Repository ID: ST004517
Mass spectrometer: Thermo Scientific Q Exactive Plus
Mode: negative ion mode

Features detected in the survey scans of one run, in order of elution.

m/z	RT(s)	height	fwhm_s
509.261	726	2.6e5	4
383.073	727	2.1e5	3
581.244	727	1.6e5	3
300.202	727	1.5e5	2
397.208	727	1.2e5	3
619.281	727	8.7e4	3
483.257	728	7.8e5	3
424.182	728	7.9e4	2
497.351	728	3.6e5	3
451.219	728	2.5e5	4
253.146	728	1.7e5	3
453.235	728	1.5e5	4
427.182	728	1.2e5	3
207.920	728	1.2e5	24
463.309	729	6.0e5	3
223.135	729	1.8e5	3
177.093	729	8.5e4	3
397.261	729	8.5e4	14
473.112	729	7.7e4	3
429.085	729	1.4e5	3
197.809	729	9.9e4	4
538.324	729	7.9e4	2
259.193	730	5.7e5	4
255.162	730	2.9e5	3
427.356	730	1.6e5	2
351.217	730	1.2e5	3
783.298	730	8.6e4	3
583.295	730	8.4e4	3
643.410	730	7.3e4	2
214.881	730	2.0e5	8
393.230	730	1.3e5	6
695.223	730	1.2e5	3
739.249	730	1.1e5	3
563.179	730	1.0e5	3
141.869	730	7.1e4	8
306.176	731	4.9e5	3
437.293	731	4.1e5	4
295.118	731	2.2e5	3
651.196	731	1.4e5	5
312.108	731	1.2e5	3
327.055	731	1.2e5	3
533.314	731	7.5e4	5
183.140	731	7.0e4	3
497.297	732	7.0e5	7
328.164	732	4.0e5	4
511.330	732	2.5e5	23
657.335	732	1.7e5	4
481.320	732	1.6e5	4
405.267	733	8.2e5	4
313.073	733	4.8e5	3
514.341	733	1.7e5	3
483.299	733	1.5e5	10
512.271	733	1.5e5	5
465.288	733	1.5e5	26
553.323	733	1.0e5	5
375.187	733	9.7e4	4
451.272	734	7.1e5	5
90.731	734	6.8e5	2
335.188	734	6.5e5	4
442.074	734	5.8e5	2
90.844	734	5.6e5	2
464.095	734	5.4e5	3
859.684	734	5.2e5	3
593.133	734	4.3e5	3
851.598	734	3.0e5	2
113.323	734	2.4e5	3
525.219	734	2.3e5	3
187.135	734	2.0e5	4
84.008	734	2.0e5	4
187.943	734	1.9e5	5
101.822	734	1.8e5	3
521.351	734	1.7e5	10
584.329	734	1.6e5	4
93.064	734	1.5e5	2
630.371	734	1.5e5	5
493.071	734	1.5e5	4
441.197	734	1.4e5	3
452.968	734	1.4e5	2
479.304	734	1.3e5	4
560.328	734	1.3e5	4
469.320	734	1.2e5	19
437.257	734	1.1e5	7
453.600	734	1.0e5	4
481.283	734	9.3e4	8
406.414	734	9.0e4	3
582.313	734	7.7e4	4
558.313	734	7.6e4	5
602.339	734	7.5e4	4
129.020	734	7.4e4	4
589.222	734	5.8e5	3
492.261	734	4.9e5	4
553.213	734	4.6e5	6
507.207	734	4.1e5	5
467.303	734	2.7e5	21
915.550	734	1.9e5	3
408.156	734	1.6e5	3
301.629	734	1.5e5	12
548.211	734	1.4e5	3
537.346	734	1.3e5	15
495.300	734	1.1e5	5
